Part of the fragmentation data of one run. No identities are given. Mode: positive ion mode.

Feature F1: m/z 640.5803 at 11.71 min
131.164:56 158.969:45 185.086:67 215.101:45 217.116:48 226.949:69 301.217:52 327.194:50 372.073:45 430.915:45 498.276:44 508.948:60 553.319:49 569.311:100 592.409:48 619.998:48 637.349:50 638.379:56 638.459:52 638.540:70 638.573:88 640.576:51

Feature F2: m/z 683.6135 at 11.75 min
119.086:44 158.964:72 226.952:100 299.059:31 300.931:39 315.164:37 338.908:42 345.086:31 348.283:33 362.932:49 480.246:39 496.284:32 498.889:36 501.332:31 503.714:42 530.511:36 566.903:31 613.341:69 615.513:36 616.398:69 672.506:47 683.623:31

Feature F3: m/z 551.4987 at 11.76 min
184.929:4 219.180:4 226.947:7 229.068:4 242.287:4 254.285:4 256.270:6 284.282:4 340.356:6 474.945:4 481.263:4 492.550:6 508.545:100 509.548:33 510.561:5 519.367:5 536.557:4 548.497:8 549.343:7 549.543:6 549.616:6 551.495:6

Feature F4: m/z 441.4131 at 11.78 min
139.080:66 214.268:57 226.951:71 236.992:54 261.130:57 287.148:72 315.185:71 331.178:43 351.205:58 357.151:58 394.228:62 400.467:66 417.381:85 438.238:100 438.507:54 439.240:62 439.282:52 439.343:54 439.503:43 439.792:66

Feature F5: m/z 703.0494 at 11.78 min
147.122:12 158.962:27 226.950:100 286.121:10 321.868:11 362.925:51 384.215:9 394.208:9 407.931:9 430.914:88 498.902:13 626.531:10 634.406:70 634.463:22 635.411:22 636.419:23 645.488:10 665.980:10 669.455:14 699.002:10 699.403:12 701.393:18

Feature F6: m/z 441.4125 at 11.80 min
103.038:30 130.992:30 133.082:30 241.983:33 259.120:23 275.121:30 286.332:24 287.144:24 313.308:23 373.233:25 375.250:36 376.944:25 382.425:22 395.409:22 399.257:29 421.381:31 438.243:84 438.423:35 438.504:100 439.245:42 439.340:34 439.504:71

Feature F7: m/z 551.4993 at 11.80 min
158.967:4 247.205:4 256.262:3 265.959:4 282.316:4 284.295:5 313.178:4 455.254:4 464.290:4 470.226:4 481.259:7 492.548:8 493.556:6 508.544:100 508.605:6 509.546:32 509.603:4 510.551:4 514.030:4 535.559:4 548.357:4 549.339:4

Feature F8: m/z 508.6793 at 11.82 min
210.114:10 228.229:16 228.274:9 238.262:9 254.283:13 256.263:100 256.298:11 257.265:35 258.272:10 265.958:9 284.294:65 377.207:9 426.174:9 437.226:16 439.239:9 439.499:10 441.294:36 449.761:12 472.771:9 493.571:9 505.537:14 506.556:22

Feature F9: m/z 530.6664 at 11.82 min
123.113:22 226.950:100 226.992:34 227.966:27 242.932:22 245.123:24 316.147:23 331.104:23 350.202:23 352.348:24 352.795:23 381.366:23 398.365:32 430.841:22 448.353:23 467.039:23 496.830:25 521.340:23 527.285:41 527.831:32 528.320:30 528.543:68

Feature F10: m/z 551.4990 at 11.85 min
111.037:4 158.994:4 209.043:4 229.172:4 256.263:6 268.302:4 271.155:4 278.282:4 282.309:4 425.209:5 450.502:4 464.514:5 465.272:4 481.258:20 482.261:8 494.529:4 503.250:6 505.119:4 508.546:100 509.550:31 510.547:8 548.508:7

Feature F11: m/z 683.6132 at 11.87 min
150.132:50 156.983:49 158.970:78 205.049:47 226.956:100 227.155:56 227.194:60 297.285:50 341.026:44 430.914:58 430.978:56 493.543:53 534.433:51 576.504:50 613.340:88 618.398:46 675.352:47 680.444:64 681.475:77 681.567:71 681.672:50 681.896:50

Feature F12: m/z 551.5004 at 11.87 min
186.114:3 188.065:3 254.278:3 256.265:3 284.293:4 291.158:3 296.341:3 314.328:3 433.241:3 448.160:3 459.716:3 481.268:6 492.554:3 504.417:3 508.012:3 508.475:3 508.545:100 509.549:25 510.557:7 547.744:4 548.584:6 549.289:3

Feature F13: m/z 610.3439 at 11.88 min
147.068:21 149.042:17 164.916:17 221.086:39 222.079:12 250.256:13 266.997:36 281.050:13 282.318:23 283.318:16 285.014:20 299.060:27 317.259:12 336.922:17 341.029:12 355.070:100 356.074:22 400.986:14 419.001:12 607.415:15 608.409:13 608.670:50

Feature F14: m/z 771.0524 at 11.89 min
120.984:7 158.963:34 226.951:100 228.951:7 294.937:9 362.920:17 363.920:7 389.863:8 430.916:52 466.553:7 498.900:35 566.882:21 634.408:25 634.878:12 635.409:12 636.432:9 637.403:11 638.425:10 674.251:8 702.863:9 768.264:8 769.433:11

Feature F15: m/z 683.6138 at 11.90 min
158.967:54 164.918:51 175.119:59 183.101:63 191.100:53 226.955:100 294.938:52 314.747:63 336.155:52 357.368:53 379.917:52 400.984:53 413.261:55 447.906:55 482.210:52 599.238:51 599.408:57 614.332:61 615.326:55 617.390:49 635.908:57 681.426:65

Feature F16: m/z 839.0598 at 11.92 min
129.987:9 158.963:22 226.950:100 265.963:24 312.239:9 362.925:16 430.914:14 431.944:10 469.933:12 487.142:9 498.902:15 566.888:32 590.363:11 634.414:15 634.883:21 636.414:10 637.417:9 702.863:34 770.848:21 771.486:10 772.488:10 835.555:11

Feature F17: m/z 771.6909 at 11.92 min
108.084:11 129.993:9 158.962:25 197.977:8 226.951:100 362.925:22 430.912:32 469.934:13 498.902:47 550.489:10 566.883:23 634.411:26 634.876:14 635.408:25 636.408:13 637.409:11 638.420:18 702.385:11 767.719:11 769.440:10 769.638:14 769.697:11

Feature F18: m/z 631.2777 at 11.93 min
122.097:100 123.094:13 125.139:7 158.964:20 226.950:30 239.135:8 294.955:9 352.910:8 361.182:7 362.925:36 422.944:8 427.860:7 430.911:28 495.823:7 498.905:14 616.412:8 627.537:9 628.417:12 629.335:7 629.418:12 629.512:13 629.625:11

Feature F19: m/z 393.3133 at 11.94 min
146.984:22 158.962:36 190.092:20 226.952:100 237.094:27 259.041:24 305.172:27 308.345:17 328.372:24 350.057:28 362.192:20 391.109:21 391.195:47 391.243:22

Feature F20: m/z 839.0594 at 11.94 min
151.030:9 158.963:19 226.950:100 268.955:9 294.937:12 362.927:21 371.168:11 430.916:29 431.932:10 469.942:18 566.888:41 571.483:11 635.507:10 636.405:10 637.429:14 702.401:13 702.870:43 703.415:12 704.859:16 770.848:19 771.486:13 772.500:16

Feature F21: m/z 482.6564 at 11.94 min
166.089:17 209.048:18 221.131:17 227.194:14 240.275:14 254.284:22 256.277:24 290.099:18 303.847:16 317.156:17 323.233:15 341.826:22 354.355:13 415.229:18 438.482:14 441.298:32 442.309:43 464.518:15 465.514:25 480.242:19 480.520:100 480.547:75

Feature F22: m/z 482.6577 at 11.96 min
123.114:8 172.172:9 195.120:8 210.125:11 254.285:11 255.287:12 270.147:9 278.963:8 282.309:13 367.985:8 411.224:9 413.264:9 413.317:9 435.237:10 436.450:10 441.298:57 442.300:19 477.328:9 479.477:10 480.284:8 480.515:47 480.549:100

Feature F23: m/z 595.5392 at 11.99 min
123.099:23 223.796:21 226.948:100 268.312:21 282.323:24 294.944:32 326.892:21 331.205:21 355.272:21 362.927:30 365.231:22 375.253:21 442.473:23 473.277:28 506.571:22 525.286:42 530.531:36 538.588:26 557.461:26 558.561:21 558.881:22 593.398:43

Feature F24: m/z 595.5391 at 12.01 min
129.039:35 141.164:36 158.964:38 183.099:33 197.151:34 200.958:38 217.105:38 226.952:100 243.121:33 249.016:38 254.286:35 283.317:45 285.118:34 362.923:35 458.943:32 464.526:41 525.291:91 538.602:38 547.269:33 569.505:32 592.377:41 593.446:33

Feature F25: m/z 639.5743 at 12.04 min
136.114:22 158.960:18 171.064:17 193.074:17 226.949:30 283.313:18 303.188:16 336.951:24 379.184:29 430.960:27 498.915:21 515.522:17 522.598:18 553.297:18 557.861:18 569.310:27 591.300:19 603.922:20 636.420:20 636.520:30 637.278:17 637.408:100

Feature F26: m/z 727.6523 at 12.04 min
107.082:13 200.958:13 226.948:17 243.180:15 250.891:13 252.881:14 284.906:13 287.143:14 337.236:12 430.911:12 508.256:13 511.572:13 524.820:18 530.524:12 592.808:14 623.396:12 657.378:16 670.860:15 685.435:100 702.101:12 725.439:13 725.593:21

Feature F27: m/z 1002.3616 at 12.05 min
226.949:23 243.940:10 255.927:9 294.934:24 307.221:8 315.238:10 362.931:14 430.911:20 456.839:12 494.513:8 494.564:100 495.490:11 495.567:52 496.567:10 618.918:10 634.919:9 637.439:8 700.546:9 769.621:9 838.829:9 866.289:8 870.610:11

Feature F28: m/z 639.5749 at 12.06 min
150.124:35 158.961:58 199.094:35 207.048:43 226.952:100 265.954:52 268.968:40 277.174:39 289.217:37 363.924:38 379.189:82 380.185:49 427.917:39 465.259:40 500.886:46 550.389:37 569.305:45 582.392:37 636.421:65 636.657:43 637.409:92 637.596:39

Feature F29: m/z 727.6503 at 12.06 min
120.987:39 158.963:61 184.888:40 195.136:40 226.952:100 259.120:47 266.071:41 303.264:43 352.894:40 359.209:44 419.170:43 502.347:46 658.362:38 664.453:63 675.247:45 685.435:78 686.438:91 695.420:38 724.497:61 724.926:46 725.445:47 725.591:74

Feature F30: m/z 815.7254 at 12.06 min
150.127:38 151.130:36 207.173:37 226.952:100 233.078:45 243.937:48 262.242:34 270.978:43 288.159:34 305.176:38 309.001:39 405.122:34 440.972:37 441.281:34 455.317:35 523.597:48 616.395:52 745.427:66 812.454:34 812.692:57 813.560:40 813.644:55

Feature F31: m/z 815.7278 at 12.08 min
136.113:30 150.132:30 187.073:41 226.951:100 265.956:37 270.980:33 294.951:32 310.901:33 452.521:30 469.411:38 472.892:38 543.945:37 547.496:33 576.923:31 639.410:33 768.215:32 768.766:32 768.976:39 811.435:30 812.549:33 812.692:35 813.651:33

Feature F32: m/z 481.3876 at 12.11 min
80.976:29 149.027:28 150.025:29 221.143:34 226.953:60 254.284:34 258.280:32 276.169:30 284.295:34 286.316:36 315.157:32 411.234:28 434.338:33 441.297:100 446.775:37 464.509:28 478.278:29 478.340:29 479.207:36 479.323:31 479.440:29 479.774:30

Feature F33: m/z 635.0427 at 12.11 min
90.975:11 122.093:17 158.964:69 165.092:15 197.983:13 211.137:11 226.952:100 245.067:21 294.936:18 321.237:12 333.168:14 340.794:12 362.923:72 379.190:43 398.201:11 430.912:97 464.871:11 498.900:18 569.318:22 570.328:27 632.897:13 632.952:12

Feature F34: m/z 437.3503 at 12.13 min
207.025:65 256.759:100 263.282:63 265.962:67 296.138:82 320.863:74 345.815:84 371.159:56 394.208:61 395.011:93 396.416:65 419.216:68 435.227:60 435.350:68

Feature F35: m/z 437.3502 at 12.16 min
146.018:56 149.017:51 165.011:55 183.061:52 185.896:52 197.974:52 197.994:52 215.058:77 225.105:48 237.036:48 255.206:47 301.093:61 317.153:47 320.866:44 352.216:55 363.417:57 371.164:69 379.042:48 396.426:70 398.249:60 434.294:100 435.183:52

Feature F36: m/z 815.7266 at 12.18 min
150.130:67 158.964:61 200.130:61 226.951:100 232.900:86 270.980:62 303.235:64 325.065:64 363.918:66 494.563:86 538.392:63 616.395:62 618.455:67 639.412:64 689.434:74 751.502:64 811.695:82 812.452:75 813.469:76 813.737:70 814.200:72 815.736:71

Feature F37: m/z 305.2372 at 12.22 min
267.297:35 290.143:35 303.105:61 303.140:100

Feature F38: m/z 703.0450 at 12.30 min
121.071:9 129.988:9 158.965:23 200.979:9 226.950:100 227.956:9 294.942:23 362.926:43 403.201:12 430.915:92 431.916:14 498.908:10 566.885:17 569.039:9 634.883:12 636.409:9 637.411:24 638.402:17 654.566:9 669.983:9 700.420:11 701.399:29

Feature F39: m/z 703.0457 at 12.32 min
158.964:40 181.113:10 226.951:100 281.266:10 294.934:10 294.957:17 326.243:10 362.930:31 371.170:12 379.196:25 430.917:83 431.916:13 438.228:13 495.272:16 498.904:28 566.887:29 634.892:13 637.411:27 638.418:12 639.415:13 700.767:13 701.402:41

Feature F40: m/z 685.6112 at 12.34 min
158.961:9 191.073:7 226.952:9 267.001:7 341.015:11 362.927:8 401.930:7 417.272:9 429.118:6 506.282:6 513.272:6 548.965:6 582.376:6 614.340:7 618.158:7 664.590:6 679.450:6 682.328:6 682.435:6 683.434:100 683.548:10 683.613:9

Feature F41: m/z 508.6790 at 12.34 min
102.092:39 127.036:38 130.993:44 226.955:66 240.270:36 242.285:38 254.284:42 256.264:68 265.962:40 270.321:38 273.149:40 284.291:100 284.340:36 289.178:38 295.151:36 341.125:39 438.238:39 441.293:43 464.518:68 470.344:41 506.352:38 506.533:38

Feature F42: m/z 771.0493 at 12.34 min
108.080:23 122.100:6 200.953:6 226.950:100 265.958:9 321.865:6 362.929:18 363.038:6 363.925:8 401.938:9 430.914:15 441.262:6 494.563:8 498.899:32 566.883:31 592.808:6 634.876:36 636.892:6 702.865:16 704.869:9 768.541:7 769.424:7

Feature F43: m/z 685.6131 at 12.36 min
109.098:6 122.095:5 147.069:5 149.071:6 151.136:6 221.075:5 226.948:9 243.118:6 336.934:5 355.082:7 362.929:12 430.895:5 443.350:5 455.265:6 557.351:5 618.403:15 620.430:15 650.412:8 664.462:5 682.479:5 683.431:100 683.712:6

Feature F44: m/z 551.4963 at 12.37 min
158.974:44 173.079:42 186.081:32 226.951:41 254.284:62 282.316:34 425.219:39 481.252:86 481.342:33 482.266:67 483.289:40 492.553:65 493.552:46 508.191:35 508.546:88 509.541:100 514.806:32 548.586:61 548.844:33 549.431:41 549.592:52 551.494:44

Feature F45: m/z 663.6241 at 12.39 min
158.966:11 189.049:16 226.950:13 283.269:10 308.115:12 327.072:14 328.085:11 362.927:17 383.146:20 384.143:18 439.202:55 440.203:32 467.802:11 495.263:100 496.268:28 497.279:20 525.848:11 551.320:32 607.398:19 629.374:11 660.418:16 661.393:13

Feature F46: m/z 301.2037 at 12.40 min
133.083:67 165.953:98 184.891:100 222.180:72 240.226:83 243.115:84 253.968:69 283.179:98 298.342:64 299.139:62 299.189:60

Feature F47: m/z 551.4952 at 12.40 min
130.124:20 130.163:21 171.060:21 179.150:17 254.289:19 282.953:28 284.256:17 363.068:18 430.901:17 481.259:46 482.216:23 482.266:32 492.537:22 492.596:17 504.515:18 508.545:100 509.545:17 509.558:43 523.501:17 536.579:17 549.362:34 549.581:23

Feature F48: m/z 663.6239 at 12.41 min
226.951:24 251.051:9 306.054:9 319.161:9 327.073:12 362.926:16 364.183:9 383.137:19 384.145:13 430.914:24 438.237:9 439.203:55 440.204:23 457.836:11 495.264:100 496.265:34 497.276:17 551.324:30 552.326:11 607.390:32 608.395:15 609.390:17

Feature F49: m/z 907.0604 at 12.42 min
226.951:100 227.954:9 243.084:9 245.098:18 283.260:8 300.985:8 362.921:8 430.906:13 478.674:7 498.904:12 566.882:10 611.453:7 634.870:15 636.428:8 638.408:9 639.402:6 702.858:27 770.841:28 903.549:16 904.553:18 904.698:12 905.554:7

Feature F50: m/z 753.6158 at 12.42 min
94.064:20 193.122:8 226.954:12 265.962:11 390.740:7 419.251:15 422.818:7 512.920:8 566.888:13 653.332:7 663.445:7 669.358:7 683.433:17 685.433:100 686.437:71 687.441:10 709.378:31 710.385:16 711.374:16 712.377:9 751.463:12 751.521:13

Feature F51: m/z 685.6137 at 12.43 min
665.454:24 683.434:100

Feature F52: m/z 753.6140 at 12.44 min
91.043:5 94.065:10 148.086:5 158.969:5 226.950:12 362.920:6 419.252:7 424.289:5 427.751:5 566.885:5 621.448:5 685.436:100 686.437:25 687.438:11 693.337:7 709.380:29 710.380:15 710.503:5 711.376:28 712.378:15 713.383:7 751.501:7

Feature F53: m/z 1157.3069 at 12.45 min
226.952:13 226.987:3 243.939:3 294.940:3 430.904:3 474.932:3 477.892:3 478.196:3 487.426:3 494.566:100 495.569:42 496.573:5 498.908:5 566.886:3 584.472:3 702.779:3 788.870:3 815.746:4 867.084:4 1021.549:3 1039.703:4 1119.767:3

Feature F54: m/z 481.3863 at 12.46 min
147.081:40 182.971:36 209.029:34 210.216:49 226.250:41 254.287:50 256.263:70 259.125:40 265.963:45 266.983:35 343.227:39 344.135:38 345.898:37 398.135:37 441.295:100 442.305:42 442.999:40 450.244:43 464.512:37 464.551:38 465.885:38 478.771:44

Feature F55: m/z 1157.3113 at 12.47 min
106.949:3 158.967:5 197.969:3 226.950:14 301.219:3 319.201:4 362.925:5 363.945:3 404.937:3 494.294:3 494.565:100 494.759:3 495.567:42 495.772:3 496.576:9 498.901:12 686.434:5 906.856:3 952.892:3 1057.836:3 1104.262:4 1137.126:3

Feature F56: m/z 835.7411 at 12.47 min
158.962:11 173.077:100 174.128:9 175.124:5 226.950:91 242.930:7 265.958:9 337.022:5 362.927:9 430.912:17 488.877:6 493.140:6 498.899:7 507.811:6 566.885:24 611.494:6 634.862:13 636.423:7 702.859:21 703.868:8 770.854:13 771.480:13

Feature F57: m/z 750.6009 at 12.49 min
133.994:3 226.953:7 250.957:3 362.924:4 409.173:3 419.266:4 637.842:3 683.439:7 685.437:25 686.441:9 687.445:5 693.346:6 695.350:4 709.381:100 710.385:29 711.382:41 712.383:19 712.442:5 713.385:5 746.845:5 747.788:4 747.849:7

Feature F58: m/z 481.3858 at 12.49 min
150.026:53 157.084:58 158.958:44 184.106:50 209.047:45 218.099:57 226.952:42 252.254:50 259.116:45 261.128:49 265.964:42 287.143:50 344.132:47 349.204:61 412.181:42 441.297:100 444.309:42 445.110:43 449.263:47 479.262:84 479.352:47 479.788:50

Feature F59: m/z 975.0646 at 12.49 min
158.962:15 226.952:100 227.955:10 315.106:64 316.111:10 362.928:41 430.914:37 498.905:13 515.902:10 593.364:9 634.875:9 637.406:12 643.341:10 702.862:38 708.930:11 770.867:21 773.873:11 837.475:9 838.842:21 840.842:12 906.824:11 940.835:9

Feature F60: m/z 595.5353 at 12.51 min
158.966:30 189.085:33 226.951:100 245.081:57 253.887:32 269.160:40 320.854:35 325.077:37 362.924:40 366.902:32 463.168:32 481.935:32 498.929:37 525.297:49 526.279:51 547.319:33 550.596:34 553.466:86 559.188:30 563.860:41 580.424:33 592.400:30

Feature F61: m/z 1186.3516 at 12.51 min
135.005:6 158.964:13 226.953:17 227.003:6 227.954:6 325.070:6 362.928:18 363.927:6 430.911:9 468.928:6 481.258:6 522.597:100 523.606:46 524.607:15 526.540:6 642.564:6 733.447:7 887.799:8 924.803:6 988.771:6 989.240:6 1121.577:6

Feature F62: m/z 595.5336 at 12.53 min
91.000:12 155.103:9 159.007:12 189.144:10 213.163:9 227.009:52 256.004:12 295.015:15 320.939:13 360.966:11 363.023:17 365.259:13 390.960:13 492.663:15 525.420:13 526.411:15 529.395:10 550.722:13 557.026:10 570.477:9 593.435:9 595.533:100

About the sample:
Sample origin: Cyanobacteria
Mass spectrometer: maXis
Study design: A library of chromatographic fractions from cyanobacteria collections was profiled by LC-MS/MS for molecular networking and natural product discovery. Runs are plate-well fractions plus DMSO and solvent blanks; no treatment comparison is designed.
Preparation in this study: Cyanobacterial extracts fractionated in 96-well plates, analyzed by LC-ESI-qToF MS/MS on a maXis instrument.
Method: LC-ESI-qToF MS/MS, maXis
Dataset: Cyanobacteria
